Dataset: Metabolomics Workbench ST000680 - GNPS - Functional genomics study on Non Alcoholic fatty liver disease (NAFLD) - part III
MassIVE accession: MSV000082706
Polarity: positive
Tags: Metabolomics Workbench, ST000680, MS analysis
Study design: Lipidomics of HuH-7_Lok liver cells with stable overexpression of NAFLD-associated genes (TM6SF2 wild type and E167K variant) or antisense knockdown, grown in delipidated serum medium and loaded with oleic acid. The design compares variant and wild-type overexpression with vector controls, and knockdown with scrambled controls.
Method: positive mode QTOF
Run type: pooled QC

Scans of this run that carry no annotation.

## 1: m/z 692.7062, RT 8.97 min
59.063 (6.1)
301.141 (27.8)
302.145 (17.2)
341.310 (5.5)
369.338 (13.9)
391.321 (6.2)
413.267 (71.4)
414.271 (91.1)
577.511 (7.1)
657.577 (17.4)
674.679 (17.0)
675.599 (6.1)
675.687 (3.9)
692.702 (100.0)

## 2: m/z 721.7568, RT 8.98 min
339.289 (18.2)
340.293 (18.5)
421.366 (16.4)
422.370 (25.5)
686.617 (100.0)
704.620 (17.6)
721.755 (6.1)

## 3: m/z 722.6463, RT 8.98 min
59.062 (2.0)
88.112 (1.6)
177.162 (2.2)
203.181 (1.6)
217.197 (2.1)
245.189 (4.3)
339.289 (3.8)
340.295 (3.9)
341.294 (3.1)
405.347 (1.8)
422.368 (3.7)
423.361 (32.6)
663.451 (1.7)
686.620 (3.0)
687.616 (32.6)
705.500 (4.5)
705.624 (8.4)
722.649 (100.0)

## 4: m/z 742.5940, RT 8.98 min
265.255 (1.9)
313.273 (0.5)
417.312 (1.2)
443.316 (12.3)
601.521 (10.1)
603.516 (5.0)
603.544 (7.2)
627.520 (2.1)
627.559 (1.4)
689.521 (1.5)
707.512 (1.5)
707.621 (1.5)
725.582 (0.8)
742.587 (100.0)

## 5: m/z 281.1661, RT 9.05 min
121.031 (4.1)
149.023 (72.4)
150.026 (88.3)
151.028 (100.0)
205.085 (5.4)
206.086 (7.5)
207.091 (21.6)
281.165 (19.5)

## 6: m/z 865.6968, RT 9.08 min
547.471 (11.0)
548.474 (19.8)
549.490 (2.9)
550.488 (5.3)
573.492 (1.6)
574.488 (3.2)
575.501 (13.6)
576.507 (37.6)
578.523 (1.7)
602.517 (2.1)
604.536 (3.1)
830.732 (30.0)
848.742 (11.5)
865.696 (100.0)

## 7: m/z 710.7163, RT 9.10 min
59.062 (6.4)
183.175 (4.2)
340.286 (4.2)
369.352 (4.1)
411.346 (20.6)
423.359 (5.4)
439.376 (43.8)
465.394 (40.2)
467.408 (20.4)
493.424 (100.0)
521.458 (50.1)
549.485 (4.7)
665.471 (5.3)
675.626 (33.8)
693.631 (5.2)

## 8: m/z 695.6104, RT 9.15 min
327.246 (4.1)
339.305 (7.1)
340.290 (6.8)
369.350 (12.2)
369.373 (4.0)
395.348 (6.7)
396.362 (5.0)
580.540 (100.0)
660.592 (12.5)
660.618 (24.2)
678.554 (5.9)

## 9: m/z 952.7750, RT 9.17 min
184.072 (2.6)
587.498 (1.3)
593.514 (1.3)
603.542 (1.6)
653.520 (1.4)
672.639 (1.0)
674.643 (12.0)
782.575 (1.5)
845.567 (1.2)
867.697 (3.1)
867.727 (2.0)
869.690 (1.2)
870.727 (11.8)
870.754 (2.4)
894.687 (1.2)
894.736 (1.6)
917.758 (9.1)
952.779 (100.0)

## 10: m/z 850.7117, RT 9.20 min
339.290 (8.6)
533.455 (12.9)
549.488 (42.4)
551.460 (65.3)
559.472 (12.6)
561.487 (15.4)
563.501 (31.0)
565.497 (8.5)
575.502 (84.9)
577.517 (100.0)
578.515 (10.3)
579.494 (37.2)
589.518 (22.6)
591.518 (17.6)
603.536 (47.5)
605.521 (18.7)
815.709 (79.6)
833.709 (17.2)

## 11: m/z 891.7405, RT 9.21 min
573.485 (15.1)
574.492 (33.0)
575.503 (12.0)
576.508 (22.8)
601.517 (9.7)
602.523 (22.1)
603.534 (6.3)
604.538 (15.0)
838.736 (10.6)
856.748 (100.0)
874.756 (11.7)

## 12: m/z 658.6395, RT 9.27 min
360.352 (14.8)
640.631 (100.0)
658.649 (12.9)

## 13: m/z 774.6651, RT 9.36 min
236.237 (4.0)
264.268 (12.5)
474.470 (5.2)
502.495 (9.7)
505.426 (6.2)
522.525 (18.7)
756.721 (100.0)
774.660 (75.5)

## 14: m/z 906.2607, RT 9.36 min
207.030 (0.9)
221.085 (3.0)
266.998 (0.8)
281.051 (3.5)
295.103 (1.0)
341.019 (4.8)
355.071 (12.0)
400.985 (0.8)
415.038 (0.9)
429.088 (16.9)
503.108 (1.6)
603.534 (0.8)
870.761 (1.1)
871.759 (0.7)
889.245 (0.8)
906.262 (100.0)

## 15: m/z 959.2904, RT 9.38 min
59.064 (20.3)
88.113 (15.8)
603.521 (10.4)
603.538 (17.4)
608.382 (8.7)
641.513 (9.5)
659.512 (26.2)
663.431 (9.1)
663.452 (36.2)
664.439 (16.8)
664.461 (29.9)
664.482 (20.2)
681.490 (20.1)
907.797 (8.0)
924.765 (10.8)
941.790 (8.2)
942.767 (7.3)
959.289 (100.0)

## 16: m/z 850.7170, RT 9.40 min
522.524 (9.3)
535.473 (4.4)
549.485 (15.4)
550.486 (11.3)
551.468 (84.3)
563.498 (37.7)
565.480 (10.8)
565.516 (4.2)
576.502 (7.4)
577.503 (100.0)
578.521 (20.0)
579.501 (9.7)
591.505 (21.0)
603.533 (28.9)
768.619 (4.4)
832.749 (17.5)
833.719 (19.6)

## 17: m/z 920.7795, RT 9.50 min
575.496 (5.0)
601.520 (7.0)
602.518 (25.7)
603.532 (77.3)
604.535 (14.2)
605.543 (13.7)
621.539 (6.1)
631.567 (4.4)
867.773 (7.9)
885.783 (100.0)
903.794 (18.0)

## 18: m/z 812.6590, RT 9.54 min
184.072 (5.8)
197.081 (2.3)
309.242 (1.7)
508.461 (1.6)
523.470 (1.1)
534.473 (0.8)
534.498 (1.2)
543.440 (19.8)
545.448 (3.8)
547.475 (1.5)
627.523 (1.8)
629.536 (0.8)
777.631 (0.9)
795.621 (1.1)
795.673 (1.1)
812.649 (100.0)

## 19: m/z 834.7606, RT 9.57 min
88.113 (11.8)
521.456 (16.4)
534.488 (13.1)
535.491 (24.3)
547.473 (10.8)
549.487 (100.0)
551.506 (7.1)
575.503 (14.0)
577.519 (9.3)
817.742 (66.5)

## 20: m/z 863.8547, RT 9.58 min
225.183 (4.3)
563.463 (20.4)
564.470 (37.6)
577.518 (4.0)
578.520 (5.8)
603.536 (43.0)
604.539 (100.0)
863.857 (15.7)

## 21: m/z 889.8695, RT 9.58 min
88.113 (8.6)
575.498 (14.2)
576.504 (24.4)
577.513 (8.2)
578.522 (12.4)
589.488 (13.0)
590.488 (27.3)
591.495 (12.2)
602.519 (11.0)
603.533 (17.9)
604.538 (24.0)
606.554 (6.4)
616.503 (8.7)
620.473 (7.8)
802.768 (7.3)
854.742 (6.7)
872.743 (31.9)
889.864 (100.0)

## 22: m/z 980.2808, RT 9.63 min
147.066 (0.7)
207.032 (1.0)
221.084 (3.4)
266.999 (0.6)
281.051 (7.8)
295.104 (1.4)
341.018 (3.9)
355.070 (7.8)
369.122 (0.9)
415.037 (2.0)
429.090 (12.0)
503.108 (10.2)
963.254 (2.1)
977.142 (0.5)
980.280 (100.0)

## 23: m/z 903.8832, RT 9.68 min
575.502 (4.4)
603.534 (100.0)
604.535 (40.0)
605.540 (6.8)
631.563 (5.9)
821.664 (18.5)
885.798 (21.6)
886.782 (10.8)

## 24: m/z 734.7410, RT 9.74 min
184.071 (31.3)
185.071 (2.2)
313.272 (2.7)
366.365 (1.9)
367.332 (1.9)
368.390 (2.9)
369.351 (5.4)
383.336 (3.2)
674.627 (4.7)
698.713 (2.2)
699.614 (2.4)
716.726 (46.2)
717.619 (4.1)
717.640 (6.5)
717.743 (5.0)
734.738 (100.0)

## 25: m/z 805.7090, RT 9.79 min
506.428 (16.0)
507.439 (11.1)
508.445 (17.1)
520.444 (12.4)
522.524 (56.0)
523.529 (100.0)
533.457 (21.2)
534.459 (40.8)
535.472 (10.0)
536.476 (23.6)
540.536 (23.7)
541.538 (42.7)
547.472 (10.7)
548.475 (21.4)
561.487 (10.2)
562.491 (22.8)
576.506 (13.3)
787.774 (63.9)

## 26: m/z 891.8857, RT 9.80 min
88.113 (9.3)
522.523 (1.5)
547.471 (3.0)
574.501 (1.4)
575.495 (1.5)
576.506 (2.5)
577.520 (6.4)
578.522 (11.7)
591.501 (5.1)
592.501 (7.9)
603.535 (3.2)
604.537 (7.4)
618.520 (2.9)
620.529 (2.2)
804.778 (7.0)
809.645 (1.8)
874.757 (5.5)
891.885 (100.0)

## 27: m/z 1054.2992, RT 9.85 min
147.065 (0.8)
207.031 (1.2)
221.084 (4.8)
266.998 (0.8)
281.051 (8.5)
295.103 (2.0)
341.017 (3.5)
355.070 (18.1)
369.121 (1.5)
415.037 (2.4)
429.089 (10.6)
503.108 (9.6)
577.127 (3.1)
1037.267 (4.7)
1050.921 (0.8)
1054.297 (100.0)

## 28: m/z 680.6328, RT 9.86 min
409.380 (4.8)
439.203 (4.5)
495.265 (22.0)
551.331 (24.9)
607.392 (31.4)
663.451 (100.0)
680.639 (11.5)

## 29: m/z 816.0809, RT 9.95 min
137.133 (4.2)
184.075 (14.7)
233.192 (9.6)
250.255 (4.3)
516.510 (18.0)
516.528 (9.2)
517.424 (6.1)
519.418 (4.1)
543.435 (26.3)
545.458 (12.6)
545.477 (17.9)
547.424 (4.2)
547.477 (100.0)
549.485 (37.0)
573.497 (6.5)
575.508 (4.3)
785.681 (12.6)
799.723 (7.6)

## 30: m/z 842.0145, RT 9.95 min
519.441 (12.3)
543.442 (15.3)
547.473 (4.8)
573.489 (100.0)
575.499 (7.3)
825.702 (6.1)

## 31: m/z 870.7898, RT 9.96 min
311.259 (5.8)
524.477 (4.9)
525.477 (5.2)
545.454 (7.9)
546.461 (9.0)
547.469 (22.0)
571.473 (25.8)
573.488 (100.0)
575.503 (26.3)
599.505 (65.1)
600.508 (8.7)
601.516 (30.8)
603.527 (5.9)
627.531 (6.8)
835.718 (6.6)
853.729 (45.9)

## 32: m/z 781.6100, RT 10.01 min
482.436 (21.5)
496.444 (18.9)
507.440 (41.6)
508.445 (66.2)
509.456 (37.6)
510.461 (63.9)
521.456 (24.5)
522.459 (40.0)
524.472 (37.7)
535.471 (21.9)
536.475 (50.9)
537.493 (24.3)
538.491 (64.2)
550.493 (23.7)
551.501 (13.7)
552.510 (21.6)
564.515 (20.9)
781.612 (100.0)

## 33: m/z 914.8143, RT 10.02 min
88.113 (17.7)
339.288 (4.1)
575.506 (2.1)
601.516 (7.2)
603.534 (37.5)
615.493 (5.1)
627.529 (2.4)
629.546 (1.8)
879.739 (2.6)
897.749 (10.3)
914.804 (100.0)

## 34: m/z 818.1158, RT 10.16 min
519.434 (77.2)
521.461 (7.0)
523.475 (28.2)
535.474 (27.5)
545.462 (7.2)
547.473 (57.6)
549.469 (21.6)
549.489 (100.0)
549.519 (7.2)
573.469 (22.1)
575.511 (29.6)
577.500 (29.6)

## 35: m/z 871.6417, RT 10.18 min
547.471 (49.5)
548.475 (77.4)
549.487 (9.7)
550.490 (17.3)
571.471 (16.3)
572.475 (29.5)
573.486 (24.6)
574.491 (40.0)
575.503 (9.4)
576.508 (13.5)
598.489 (17.8)
600.507 (21.0)
601.519 (50.0)
602.522 (100.0)
603.531 (14.7)
604.536 (31.2)
628.532 (13.6)
854.728 (43.4)

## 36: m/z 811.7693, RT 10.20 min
510.463 (36.3)
511.464 (49.7)
512.463 (40.9)
524.473 (29.1)
525.479 (23.6)
536.474 (43.8)
537.480 (83.9)
538.486 (100.0)
539.495 (60.2)
540.499 (58.6)
550.492 (37.9)
551.494 (61.5)
552.498 (39.5)
564.498 (37.3)
565.505 (64.5)
566.511 (60.4)
579.526 (21.6)
580.530 (25.0)

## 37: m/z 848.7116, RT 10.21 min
340.294 (5.5)
547.473 (25.6)
548.477 (72.0)
549.481 (85.6)
550.491 (55.4)
551.495 (57.3)
573.489 (8.1)
574.492 (28.0)
575.499 (56.7)
576.507 (83.9)
577.511 (100.0)
578.523 (31.9)
579.526 (34.6)
602.524 (12.0)
603.531 (26.9)
604.539 (37.4)
605.542 (49.1)
831.737 (22.4)

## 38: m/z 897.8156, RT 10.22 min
339.290 (14.4)
340.294 (8.8)
549.488 (11.2)
550.490 (15.9)
551.504 (20.3)
552.507 (29.0)
573.488 (60.8)
574.491 (100.0)
575.502 (9.2)
576.507 (13.6)
597.488 (13.4)
598.491 (26.1)
600.506 (9.3)
624.508 (20.8)
626.523 (12.0)
627.535 (36.4)
628.538 (80.3)
880.746 (44.3)

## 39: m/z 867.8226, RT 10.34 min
88.109 (32.3)
88.115 (100.0)

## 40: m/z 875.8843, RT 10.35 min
265.252 (5.9)
339.289 (5.9)
340.293 (4.1)
575.501 (78.0)
576.505 (100.0)
577.515 (8.8)
578.082 (4.3)
578.517 (12.1)
601.519 (4.5)
602.522 (10.9)
603.532 (53.4)
604.536 (77.4)
858.763 (32.0)
872.994 (5.5)

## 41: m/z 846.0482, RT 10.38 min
521.440 (26.1)
522.475 (7.0)
547.481 (74.8)
549.490 (7.1)
563.499 (55.5)
563.522 (13.9)
573.482 (34.6)
574.494 (31.0)
575.510 (78.4)
575.539 (7.3)
576.509 (25.6)
576.551 (14.6)
577.522 (100.0)
577.546 (7.3)
591.542 (55.5)
603.510 (34.4)
603.545 (22.4)
827.756 (4.4)

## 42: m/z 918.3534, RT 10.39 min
612.885 (14.3)
613.891 (100.0)
614.897 (13.3)
918.352 (96.0)

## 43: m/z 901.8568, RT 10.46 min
263.237 (12.7)
339.289 (21.5)
340.293 (34.2)
550.492 (12.9)
575.503 (25.4)
576.507 (37.9)
577.518 (37.7)
578.521 (50.5)
601.517 (75.8)
602.521 (99.9)
603.532 (76.4)
604.535 (100.0)
627.534 (15.2)
628.538 (31.1)
629.551 (21.5)
630.553 (40.7)
866.768 (18.9)
884.777 (71.1)

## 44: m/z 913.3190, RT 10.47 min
339.290 (19.6)
577.520 (54.1)
578.518 (18.4)
589.517 (100.0)
590.523 (35.1)
591.533 (22.9)
603.534 (83.1)
604.541 (34.7)
613.522 (65.1)
614.520 (33.4)
615.538 (11.1)
627.536 (15.8)
628.536 (11.3)
639.538 (14.2)
894.874 (10.1)
895.780 (25.5)
896.775 (32.3)
913.324 (51.8)

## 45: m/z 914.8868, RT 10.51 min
339.290 (4.2)
563.504 (4.0)
577.518 (4.8)
589.519 (26.3)
591.532 (8.3)
601.520 (9.8)
603.535 (58.7)
615.535 (100.0)
617.552 (13.1)
627.534 (4.8)
629.551 (21.6)
643.567 (4.9)
879.777 (4.8)
897.792 (24.8)

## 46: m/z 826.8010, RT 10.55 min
524.478 (7.8)
525.483 (8.3)
551.501 (23.2)
552.504 (79.6)
553.508 (100.0)
580.536 (6.8)
581.541 (8.5)

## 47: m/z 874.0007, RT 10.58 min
265.252 (5.6)
266.262 (11.3)
550.489 (30.5)
573.486 (24.9)
574.485 (33.2)
574.507 (24.9)
577.532 (6.2)
591.532 (46.3)
603.510 (8.2)
603.541 (100.0)
604.524 (46.2)
604.551 (17.0)
786.591 (19.4)
856.745 (20.3)
857.807 (10.1)

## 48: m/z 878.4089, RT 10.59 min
576.502 (6.1)
577.518 (45.4)
578.522 (100.0)
579.526 (44.5)
603.533 (17.7)
604.538 (45.8)
605.542 (23.2)
606.554 (4.9)

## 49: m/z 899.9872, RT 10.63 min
339.286 (15.7)
575.499 (61.3)
576.507 (78.1)
577.519 (100.0)
578.520 (29.0)
599.491 (21.7)
600.504 (31.5)
601.512 (80.3)
601.549 (18.7)
602.518 (25.5)
603.532 (83.7)
627.527 (21.1)
627.559 (15.2)
628.532 (31.1)
629.551 (15.5)
630.532 (20.3)
882.741 (28.3)
882.785 (20.7)

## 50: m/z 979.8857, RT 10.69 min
339.288 (10.4)
602.521 (9.1)
604.539 (8.1)
627.534 (15.5)
628.536 (31.5)
629.548 (16.2)
630.553 (28.0)
631.567 (14.2)
632.567 (24.6)
652.540 (7.3)
654.552 (10.9)
655.565 (51.0)
656.569 (100.0)
658.586 (11.3)
679.566 (17.4)
680.568 (45.3)
944.819 (9.0)
962.827 (82.0)

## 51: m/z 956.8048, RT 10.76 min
578.523 (22.0)
579.524 (19.6)
603.534 (19.3)
604.539 (49.6)
605.541 (45.5)
628.536 (18.9)
629.542 (23.4)
630.553 (15.7)
631.561 (35.1)
632.569 (69.5)
633.572 (69.6)
655.564 (26.6)
656.569 (81.6)
657.572 (95.6)
682.581 (11.0)
683.584 (16.1)
921.819 (16.4)
939.828 (100.0)

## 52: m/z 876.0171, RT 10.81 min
339.296 (5.7)
549.502 (4.4)
550.485 (8.4)
551.497 (5.1)
552.502 (5.3)
575.507 (55.0)
576.508 (100.0)
577.519 (35.0)
578.523 (19.4)
579.537 (4.5)
601.527 (4.9)
602.518 (13.2)
603.537 (39.0)
604.535 (66.0)
605.539 (5.8)
606.542 (4.2)
858.743 (7.5)
858.783 (5.0)

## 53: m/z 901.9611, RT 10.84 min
339.295 (4.6)
575.506 (8.0)
576.500 (8.7)
577.515 (15.2)
578.524 (27.2)
601.515 (34.2)
602.522 (76.0)
603.532 (100.0)
604.538 (53.7)
619.569 (10.1)
628.526 (8.3)
630.562 (10.9)
866.773 (6.5)
884.772 (20.4)

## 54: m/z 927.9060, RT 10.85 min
271.242 (5.0)
339.286 (11.0)
575.497 (4.1)
577.522 (7.9)
602.513 (5.1)
603.532 (69.3)
604.538 (100.0)
605.549 (16.1)
627.534 (26.3)
628.538 (53.2)
629.547 (16.5)
631.567 (8.2)
633.594 (4.2)
904.851 (4.6)
910.781 (23.8)

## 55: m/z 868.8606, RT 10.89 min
579.535 (28.8)
580.538 (93.5)
581.542 (100.0)

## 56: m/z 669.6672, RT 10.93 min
369.351 (71.9)
370.355 (100.0)

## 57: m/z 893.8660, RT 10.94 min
564.506 (6.6)
565.514 (5.8)
566.526 (8.9)
577.516 (16.5)
578.520 (28.0)
579.536 (7.8)
580.539 (13.0)
591.534 (47.8)
592.539 (100.0)
593.550 (49.3)
594.553 (89.4)
605.550 (35.5)
606.554 (75.5)
607.565 (6.4)
608.573 (12.0)
619.564 (19.6)
620.569 (46.4)
622.589 (5.9)

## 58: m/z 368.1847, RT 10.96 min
88.113 (100.0)
89.116 (36.1)
90.117 (5.5)

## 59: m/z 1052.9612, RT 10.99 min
88.113 (8.8)
992.779 (1.9)
1017.847 (1.0)
1035.761 (2.5)
1052.949 (100.0)

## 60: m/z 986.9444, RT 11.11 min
602.523 (25.6)
603.530 (26.3)
604.540 (23.0)
605.545 (24.7)
630.554 (20.9)
631.559 (24.4)
659.595 (19.5)
660.604 (28.4)
661.607 (32.5)
685.612 (32.5)
686.619 (77.9)
687.623 (100.0)
688.633 (37.3)
689.636 (44.2)
713.639 (15.3)
714.651 (13.9)
715.654 (18.7)
969.879 (60.4)

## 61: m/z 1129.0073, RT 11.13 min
429.089 (1.7)
547.472 (6.4)
549.493 (4.3)
573.486 (9.9)
575.502 (19.9)
577.514 (11.5)
601.520 (7.2)
603.534 (11.9)
829.730 (15.2)
837.729 (1.4)
855.746 (9.8)
857.757 (5.5)
857.796 (1.2)
883.778 (2.5)
1043.866 (1.8)
1043.911 (1.2)
1111.973 (1.3)
1129.016 (100.0)

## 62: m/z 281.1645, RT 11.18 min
149.023 (62.5)
150.026 (81.4)
151.028 (100.0)
206.091 (4.8)
207.091 (17.0)
281.165 (21.0)

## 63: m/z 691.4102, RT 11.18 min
301.143 (30.0)
413.265 (100.0)

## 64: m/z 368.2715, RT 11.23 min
88.112 (100.0)
89.117 (55.2)
90.119 (9.8)
102.125 (8.7)
323.318 (5.0)
333.273 (5.0)

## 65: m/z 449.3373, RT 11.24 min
59.063 (100.0)

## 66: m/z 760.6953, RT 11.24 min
184.072 (100.0)
369.352 (67.1)
383.371 (22.6)
760.697 (56.4)

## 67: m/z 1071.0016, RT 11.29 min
102.128 (12.7)
603.516 (0.7)
676.542 (0.7)
687.626 (0.8)
788.775 (2.2)
1067.542 (0.6)
1070.997 (100.0)

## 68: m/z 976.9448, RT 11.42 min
576.505 (16.7)
577.511 (14.0)
579.523 (10.2)
590.522 (19.0)
591.526 (17.1)
604.542 (24.6)
605.537 (19.8)
675.632 (24.2)
676.634 (87.0)
677.637 (100.0)
689.640 (10.0)
690.648 (23.9)
691.652 (26.3)
702.646 (12.4)
703.653 (24.5)
704.664 (24.9)
705.663 (31.6)
959.897 (11.8)

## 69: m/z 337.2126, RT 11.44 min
59.062 (100.0)
337.216 (68.1)

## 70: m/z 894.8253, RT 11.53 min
367.337 (3.2)
369.352 (5.8)
595.545 (34.0)
621.558 (45.7)
623.575 (39.5)
649.590 (22.7)
894.826 (100.0)

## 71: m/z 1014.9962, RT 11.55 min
603.535 (69.7)
631.566 (7.5)
687.630 (9.1)
689.646 (8.9)
715.660 (100.0)
741.677 (4.8)
743.692 (6.3)
997.919 (17.8)

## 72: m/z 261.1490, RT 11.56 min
98.976 (100.0)
139.997 (60.3)
141.001 (48.4)
159.997 (51.6)
160.030 (12.9)
201.071 (28.9)
242.985 (63.6)

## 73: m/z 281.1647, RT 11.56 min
121.026 (4.9)
122.031 (4.2)
123.035 (4.6)
149.022 (66.5)
150.026 (88.7)
151.027 (100.0)
205.084 (4.3)
206.088 (12.2)
207.090 (24.1)
281.166 (24.8)

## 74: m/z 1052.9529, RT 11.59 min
627.528 (3.5)
629.541 (1.0)
641.548 (2.5)
655.554 (1.1)
667.561 (0.8)
675.625 (0.9)
689.644 (2.5)
701.639 (1.8)
703.659 (1.7)
715.652 (2.9)
717.664 (0.8)
729.670 (10.2)
743.694 (1.0)
753.680 (4.3)
967.865 (8.6)
994.887 (18.1)
1035.937 (5.6)
1052.957 (100.0)
